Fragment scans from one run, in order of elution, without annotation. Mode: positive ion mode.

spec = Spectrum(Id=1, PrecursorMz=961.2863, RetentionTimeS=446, peak_mz=np.array([145.049, 159.064, 254.053, 263.059, 326.074, 335.078, 363.058, 398.095, 416.105, 479.123, 486.128, 498.092, 525.113, 551.140, 552.142, 576.161, 580.176, 623.893, 632.168, 632.666, 633.172, 639.175, 639.680, 651.142, 704.189, 744.174, 785.212, 785.719, 795.187, 857.236, 881.404, 882.253, 882.756, 883.247, 938.257, 959.257]), ab=np.array([988, 729, 1180, 863, 10000, 644, 836, 4805, 992, 6216, 1223, 657, 876, 1082, 588, 1024, 978, 668, 2876, 2074, 683, 1299, 738, 2634, 1199, 579, 1221, 748, 760, 866, 1046, 2152, 1028, 895, 2399, 861]))

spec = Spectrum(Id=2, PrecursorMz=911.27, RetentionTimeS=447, peak_mz=np.array([127.039, 145.048, 159.067, 326.075, 326.998, 333.082, 345.048, 363.057, 398.097, 407.101, 416.106, 417.070, 425.112, 479.120, 486.128, 498.095, 506.139, 506.528, 587.161, 651.142, 652.137, 668.187, 749.221, 749.715, 830.236, 830.749, 911.266]), ab=np.array([960, 566, 318, 6387, 473, 499, 710, 918, 869, 602, 556, 593, 956, 2077, 754, 856, 712, 505, 2516, 2600, 597, 1126, 976, 693, 2840, 916, 10000]))

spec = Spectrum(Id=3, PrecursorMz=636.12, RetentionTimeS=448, peak_mz=np.array([58.088, 81.034, 92.039, 97.028, 136.061, 161.059, 223.243, 326.074]), ab=np.array([480, 2310, 2344, 665, 10000, 778, 556, 1033]))

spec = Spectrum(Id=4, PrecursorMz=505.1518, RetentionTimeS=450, peak_mz=np.array([347.093, 348.096, 428.853, 446.863, 505.150]), ab=np.array([10000, 1370, 1014, 652, 4897]))

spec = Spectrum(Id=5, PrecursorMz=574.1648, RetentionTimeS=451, peak_mz=np.array([97.029, 99.044, 109.028, 111.044, 127.039, 141.055, 159.065, 199.107, 333.082, 342.088, 401.165, 405.103, 406.107, 419.175, 423.113, 495.133, 506.818, 521.116, 522.119, 563.127, 564.128]), ab=np.array([10000, 1102, 1371, 764, 1909, 499, 881, 756, 2515, 784, 550, 4065, 540, 3611, 613, 2551, 1063, 3384, 714, 2479, 677]))

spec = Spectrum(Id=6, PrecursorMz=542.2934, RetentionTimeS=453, peak_mz=np.array([70.066, 155.081, 212.102, 261.118, 327.129, 328.132, 340.159, 358.170, 359.173]), ab=np.array([1289, 1194, 1121, 517, 2615, 458, 500, 10000, 2098]))

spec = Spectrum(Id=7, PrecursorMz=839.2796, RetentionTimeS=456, peak_mz=np.array([97.028, 127.038, 681.108, 681.218, 682.223, 839.272]), ab=np.array([711, 585, 490, 10000, 2642, 9385]))

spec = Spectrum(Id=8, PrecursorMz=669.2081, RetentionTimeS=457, peak_mz=np.array([97.028, 99.044, 109.028, 111.044, 113.059, 127.039, 141.054, 159.065, 323.169, 340.089, 349.095, 398.201, 399.203, 500.146, 521.118, 539.124, 590.176, 590.677, 591.177, 591.679, 637.165, 669.211]), ab=np.array([7246, 967, 1550, 825, 816, 2255, 688, 1459, 665, 739, 948, 5469, 1512, 1744, 1267, 755, 10000, 5854, 2249, 674, 679, 658]))

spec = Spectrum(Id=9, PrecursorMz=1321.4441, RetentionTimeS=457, peak_mz=np.array([127.038, 145.049, 159.065, 163.059, 291.011, 326.073, 540.351, 1163.382, 1164.368, 1321.437]), ab=np.array([1610, 821, 414, 339, 358, 440, 336, 3508, 1659, 10000]))

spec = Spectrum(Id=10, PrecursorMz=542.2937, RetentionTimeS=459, peak_mz=np.array([70.066, 155.081, 204.097, 212.102, 261.118, 327.128, 328.131, 340.160, 358.170, 359.173]), ab=np.array([1062, 900, 800, 1355, 693, 3306, 602, 582, 10000, 1667]))

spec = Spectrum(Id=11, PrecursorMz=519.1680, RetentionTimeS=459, peak_mz=np.array([299.060, 361.109, 362.112, 519.166]), ab=np.array([698, 10000, 1582, 3296]))

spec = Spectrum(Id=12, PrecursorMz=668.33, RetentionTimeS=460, peak_mz=np.array([69.034, 70.066, 81.034, 85.029, 97.029, 127.039, 129.102, 301.149, 326.079, 359.027, 398.201, 399.205, 606.296, 624.307, 625.303, 650.321, 651.326, 668.331]), ab=np.array([86, 312, 145, 75, 533, 224, 89, 96, 77, 108, 1749, 110, 85, 339, 85, 319, 78, 10000]))

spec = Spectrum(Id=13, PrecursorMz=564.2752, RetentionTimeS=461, peak_mz=np.array([70.066, 72.081, 126.055, 129.102, 138.055, 168.065, 204.086, 260.043, 314.054, 332.064, 333.068, 350.074, 351.078, 355.079, 373.088, 397.090, 398.093, 409.090, 415.101, 416.101, 428.852, 436.215, 439.102, 446.861, 451.099, 457.113, 481.186, 499.120, 517.132, 518.135, 519.138, 533.228, 534.234, 535.140, 564.276]), ab=np.array([838, 414, 652, 643, 2483, 897, 999, 890, 997, 8667, 1077, 6777, 898, 775, 760, 2683, 709, 1051, 5996, 1113, 1401, 690, 917, 1074, 897, 895, 1044, 1843, 10000, 3218, 1019, 2124, 826, 1175, 2874]))

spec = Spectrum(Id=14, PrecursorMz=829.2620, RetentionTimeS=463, peak_mz=np.array([127.039, 159.065, 326.074, 491.098, 500.144, 513.726, 521.111, 539.128, 637.077, 643.483, 660.198, 660.702, 661.200, 697.187, 750.228, 750.733, 751.234, 751.739, 829.266]), ab=np.array([2744, 1836, 533, 468, 1432, 403, 452, 446, 810, 408, 1514, 1438, 540, 471, 10000, 6577, 2153, 1875, 1541]))

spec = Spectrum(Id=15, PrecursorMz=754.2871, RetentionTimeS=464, peak_mz=np.array([70.066, 97.028, 101.938, 127.038, 138.054, 254.058, 326.075, 395.192, 612.296, 613.297, 628.264, 647.757, 678.880]), ab=np.array([1266, 778, 545, 698, 711, 567, 663, 894, 10000, 2988, 759, 646, 686]))

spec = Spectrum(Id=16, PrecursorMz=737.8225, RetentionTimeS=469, peak_mz=np.array([127.039, 129.102, 171.112, 185.164, 186.167, 199.107, 213.159, 573.208, 590.229, 622.741, 623.245, 623.737, 631.745, 632.246, 632.747, 633.249, 688.283, 688.783, 689.283]), ab=np.array([418, 411, 1561, 5532, 511, 1334, 1874, 432, 520, 847, 948, 435, 10000, 6240, 3059, 1170, 446, 496, 440]))

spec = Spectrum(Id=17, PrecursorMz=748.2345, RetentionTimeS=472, peak_mz=np.array([108.865, 109.028, 111.044, 113.060, 127.039, 138.055, 145.049, 159.065, 166.068, 186.075, 207.981, 220.964, 310.103, 326.073, 397.127, 419.122, 427.719, 430.467, 433.094, 446.315, 521.118, 526.261, 575.067, 577.141, 579.172, 579.676, 642.738, 669.203, 669.707, 670.207, 679.163, 697.174, 701.710, 712.760, 739.197]), ab=np.array([455, 1901, 1497, 1489, 7139, 417, 442, 2979, 432, 544, 430, 412, 400, 531, 436, 1320, 437, 472, 489, 407, 771, 657, 519, 615, 2252, 681, 645, 10000, 7852, 3525, 670, 825, 465, 511, 684]))

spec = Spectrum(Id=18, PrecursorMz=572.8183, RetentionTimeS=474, peak_mz=np.array([84.081, 129.102, 130.106, 155.117, 161.092, 200.139, 289.186, 360.223, 369.259, 468.327, 514.297, 519.289, 519.789, 528.294, 528.794, 529.299, 562.282, 563.813, 564.310, 572.818]), ab=np.array([1783, 10000, 596, 673, 729, 1248, 1212, 1074, 532, 1272, 462, 1589, 1163, 3379, 1598, 550, 513, 481, 497, 4646]))

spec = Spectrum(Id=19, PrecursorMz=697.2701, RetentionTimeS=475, peak_mz=np.array([126.055, 138.054, 139.058, 144.065, 162.075, 168.065, 169.068, 180.086, 186.075, 187.078, 204.086, 205.089, 222.096, 276.107, 277.110, 347.144, 437.175, 438.177, 640.255]), ab=np.array([2290, 7646, 522, 1005, 3342, 4854, 588, 2006, 6499, 627, 10000, 731, 573, 8413, 1102, 429, 3005, 580, 518]))

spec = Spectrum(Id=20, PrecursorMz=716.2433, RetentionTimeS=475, peak_mz=np.array([126.054, 129.102, 138.054, 139.058, 144.065, 162.076, 168.065, 174.134, 186.075, 204.086, 205.089, 222.096, 276.106, 289.161, 325.187, 475.124, 493.132, 517.132, 518.135, 535.143, 678.202, 679.198]), ab=np.array([1979, 414, 7466, 539, 1092, 1554, 3433, 549, 4893, 10000, 544, 1265, 949, 456, 432, 1677, 1102, 3611, 1028, 1102, 2424, 445]))

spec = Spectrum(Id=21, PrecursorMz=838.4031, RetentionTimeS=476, peak_mz=np.array([97.029, 109.028, 127.039, 398.202, 399.208, 406.175, 410.202, 625.982, 681.220, 785.378]), ab=np.array([690, 402, 673, 10000, 1335, 468, 428, 461, 4666, 488]))

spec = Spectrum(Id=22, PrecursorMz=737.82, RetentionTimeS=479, peak_mz=np.array([127.038, 129.101, 132.076, 171.112, 185.164, 199.107, 213.159, 319.145, 440.068, 451.426, 465.194, 541.175, 553.103, 601.892, 618.089, 623.236, 623.738, 628.297, 631.746, 632.164, 632.248, 632.744, 633.242, 690.287, 692.314, 693.307]), ab=np.array([674, 1506, 416, 705, 3840, 873, 1547, 407, 444, 416, 482, 454, 443, 439, 500, 583, 718, 633, 10000, 449, 7012, 4167, 1635, 484, 707, 700]))

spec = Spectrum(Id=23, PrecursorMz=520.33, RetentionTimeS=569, peak_mz=np.array([70.066, 72.081, 86.097, 87.044, 89.060, 90.063, 120.081, 131.070, 133.086, 134.089, 177.111]), ab=np.array([720, 842, 1469, 782, 10000, 459, 539, 464, 9517, 571, 2830]))

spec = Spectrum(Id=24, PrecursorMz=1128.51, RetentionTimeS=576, peak_mz=np.array([86.097, 120.081, 155.081, 212.102, 261.118, 327.128, 340.158, 358.170, 359.174, 398.164, 429.207, 456.133, 457.118, 474.144, 475.129, 587.228, 588.215]), ab=np.array([1140, 450, 648, 809, 629, 2426, 572, 10000, 882, 679, 3638, 651, 897, 862, 957, 653, 1212]))

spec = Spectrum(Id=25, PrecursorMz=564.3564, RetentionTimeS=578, peak_mz=np.array([70.066, 72.081, 86.097, 87.044, 89.060, 90.063, 120.081, 131.070, 133.086, 134.089, 177.111, 358.170]), ab=np.array([1074, 1105, 2708, 1084, 10000, 427, 900, 523, 9028, 587, 2515, 610]))

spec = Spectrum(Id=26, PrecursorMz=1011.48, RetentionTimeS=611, peak_mz=np.array([199.107, 201.123, 226.117, 792.403, 909.384, 912.411, 919.445, 928.426, 947.438, 948.428, 950.428, 962.435, 964.450, 966.448, 967.467, 968.435, 969.440, 976.468, 981.432, 986.453, 988.968, 989.468, 990.444, 990.962, 991.466, 993.437, 994.452, 995.462, 1000.453, 1001.941, 1002.443, 1003.446, 1003.908, 1009.512, 1009.973, 1011.487]), ab=np.array([876, 835, 871, 872, 864, 846, 810, 730, 2103, 874, 820, 1482, 808, 1862, 2107, 2964, 1680, 795, 859, 775, 782, 1681, 765, 811, 2227, 2356, 1674, 784, 798, 1316, 796, 2113, 740, 4463, 744, 10000]))

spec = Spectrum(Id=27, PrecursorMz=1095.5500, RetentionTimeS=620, peak_mz=np.array([358.171, 429.161, 468.245, 486.260, 510.289, 528.303, 581.329, 599.340, 600.349, 631.213, 670.373, 694.417, 698.408, 712.425, 744.303, 751.437, 765.450, 769.449, 770.447, 783.461, 784.470, 811.497, 864.526, 882.526, 883.529, 914.369, 915.381, 932.386, 969.388, 1019.424, 1045.465, 1046.465, 1050.509, 1051.499, 1072.448, 1093.514]), ab=np.array([3577, 2455, 2527, 3755, 2593, 2974, 5010, 10000, 3096, 3501, 6553, 3145, 2673, 7100, 2440, 3428, 4277, 7241, 2742, 9248, 4478, 3245, 3596, 8911, 5210, 3333, 3142, 3455, 3054, 2517, 2515, 2625, 3298, 2761, 3066, 3701]))

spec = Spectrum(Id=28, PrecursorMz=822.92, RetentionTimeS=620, peak_mz=np.array([120.081, 129.102, 185.128, 199.107, 203.066, 211.144, 221.076, 227.101, 290.098, 314.133, 415.219, 423.135, 429.161, 468.248, 486.255, 510.290, 516.190, 542.239, 581.326, 599.339, 600.338, 631.215, 649.229, 650.232, 651.231, 670.382, 712.426, 744.300, 762.312, 763.316, 764.320, 769.457, 779.390, 780.384, 783.457, 821.402]), ab=np.array([2201, 746, 825, 970, 807, 729, 894, 1544, 732, 1393, 837, 2019, 1978, 975, 1190, 779, 1155, 1047, 1573, 2003, 831, 1772, 10000, 3074, 942, 1364, 1344, 950, 7847, 3267, 894, 794, 944, 984, 1580, 1068]))

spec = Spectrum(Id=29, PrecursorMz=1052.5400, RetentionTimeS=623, peak_mz=np.array([415.218, 429.159, 468.243, 486.258, 510.292, 516.193, 528.301, 581.327, 599.339, 600.341, 631.216, 652.356, 670.372, 671.382, 680.300, 694.408, 698.408, 712.423, 713.429, 744.300, 751.433, 765.447, 769.443, 770.445, 783.459, 784.461, 811.487, 864.513, 882.365, 882.527, 883.530, 914.368, 915.372, 932.380, 1019.415, 1045.461]), ab=np.array([2191, 2224, 2888, 3962, 2119, 2329, 3359, 5762, 10000, 3523, 4670, 2390, 6333, 2296, 2382, 3340, 3237, 6904, 2896, 2661, 3696, 3650, 7661, 2666, 8672, 4021, 3188, 4094, 2681, 8569, 4336, 4163, 2445, 3953, 2350, 2500]))

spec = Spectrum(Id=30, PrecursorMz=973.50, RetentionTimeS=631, peak_mz=np.array([183.148, 429.160, 486.252, 528.300, 542.245, 554.315, 581.332, 599.342, 631.215, 670.374, 712.430, 724.300, 744.297, 769.446, 783.461, 811.486, 864.524, 882.534, 887.416, 914.368, 921.417, 928.425, 929.411, 932.391, 933.389, 942.429, 950.391, 950.931, 951.392, 952.405, 952.901, 953.434, 954.417, 955.401, 965.441, 971.424]), ab=np.array([1189, 1038, 1818, 700, 688, 1166, 2043, 3147, 2305, 1696, 2179, 1587, 1294, 2174, 2761, 688, 697, 2163, 1248, 1332, 1324, 1649, 1836, 1730, 1719, 1940, 10000, 1223, 5054, 2629, 1364, 1373, 1379, 1458, 1270, 2169]))

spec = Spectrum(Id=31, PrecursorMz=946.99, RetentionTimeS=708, peak_mz=np.array([155.081, 185.128, 227.102, 231.097, 284.125, 284.196, 302.133, 429.159, 528.299, 541.755, 542.248, 577.268, 598.291, 598.795, 618.790, 619.285, 633.812, 634.311, 675.329, 675.828, 676.335, 683.309, 683.802, 684.321, 698.292, 739.852, 740.353, 740.855, 748.853, 769.336, 882.405, 898.379, 925.419, 925.888, 930.433, 945.446]), ab=np.array([1334, 1393, 1477, 3135, 1373, 3066, 1700, 4597, 1653, 5093, 5088, 1799, 6572, 2947, 4629, 1556, 4395, 4817, 9976, 5342, 1606, 8359, 6387, 6113, 1727, 10000, 8911, 2778, 4473, 3916, 3552, 3450, 3267, 3000, 1797, 3555]))

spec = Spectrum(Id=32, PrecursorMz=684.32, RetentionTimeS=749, peak_mz=np.array([70.066, 72.081, 86.097, 92.038, 120.081, 121.084, 368.154, 531.276, 532.281]), ab=np.array([1447, 2059, 5557, 571, 10000, 798, 785, 2563, 698]))

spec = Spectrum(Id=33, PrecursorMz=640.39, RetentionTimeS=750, peak_mz=np.array([84.081, 156.101, 171.112, 199.107, 267.169, 268.172, 287.195, 336.190, 354.201, 380.252, 381.255, 398.263, 399.266, 485.295]), ab=np.array([2413, 1709, 1156, 1772, 10000, 1514, 469, 865, 1805, 2515, 567, 6641, 1561, 1299]))

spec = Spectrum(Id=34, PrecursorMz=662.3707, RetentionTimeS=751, peak_mz=np.array([505.297, 531.277, 532.280, 662.371]), ab=np.array([948, 10000, 3057, 3777]))

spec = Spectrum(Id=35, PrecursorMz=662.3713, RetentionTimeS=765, peak_mz=np.array([86.097, 505.297, 531.277, 532.280, 662.370]), ab=np.array([886, 969, 10000, 2893, 4148]))

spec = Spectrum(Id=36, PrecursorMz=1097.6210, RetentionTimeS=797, peak_mz=np.array([86.097, 96.884, 120.080, 120.108, 170.962, 262.224, 279.014, 425.485, 662.040, 819.391, 833.941, 834.100, 1029.779, 1097.620]), ab=np.array([1932, 342, 459, 397, 402, 379, 387, 466, 471, 1488, 403, 516, 455, 10000]))

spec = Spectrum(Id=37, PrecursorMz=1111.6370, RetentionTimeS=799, peak_mz=np.array([86.097, 92.046, 183.196, 209.211, 233.987, 290.273, 833.412, 857.416, 1111.635]), ab=np.array([914, 415, 186, 182, 184, 196, 1189, 381, 10000]))

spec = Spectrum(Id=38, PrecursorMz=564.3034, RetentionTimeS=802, peak_mz=np.array([86.097, 120.081, 270.067, 307.085, 311.256, 312.260, 313.274, 365.171, 395.182, 424.183, 425.191, 425.693, 426.194, 437.191, 437.693, 438.194, 471.814, 475.211, 476.215, 518.254]), ab=np.array([855, 417, 1313, 953, 2306, 760, 568, 834, 443, 513, 10000, 4602, 1683, 6284, 3591, 1455, 570, 1897, 461, 649]))

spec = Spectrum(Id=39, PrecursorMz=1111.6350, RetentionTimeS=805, peak_mz=np.array([86.097, 92.039, 120.080, 411.371, 577.845, 633.822, 643.806, 717.720, 833.411, 834.418, 1111.635]), ab=np.array([610, 394, 176, 191, 191, 174, 190, 196, 1313, 270, 10000]))

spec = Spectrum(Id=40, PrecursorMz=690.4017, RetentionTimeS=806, peak_mz=np.array([355.079, 533.329, 559.308, 560.311, 690.402]), ab=np.array([696, 1069, 10000, 3308, 3359]))

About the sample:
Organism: Nostoc punctiforme
Acquired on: Q Exactive
Preparation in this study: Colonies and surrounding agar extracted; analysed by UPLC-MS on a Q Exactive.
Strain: ATCC 29133 (PCC 73102)
Genotype: pks2 knockout
Extract: agar surrounding colonies
Project: Nostoc punctiforme ATCC 29133
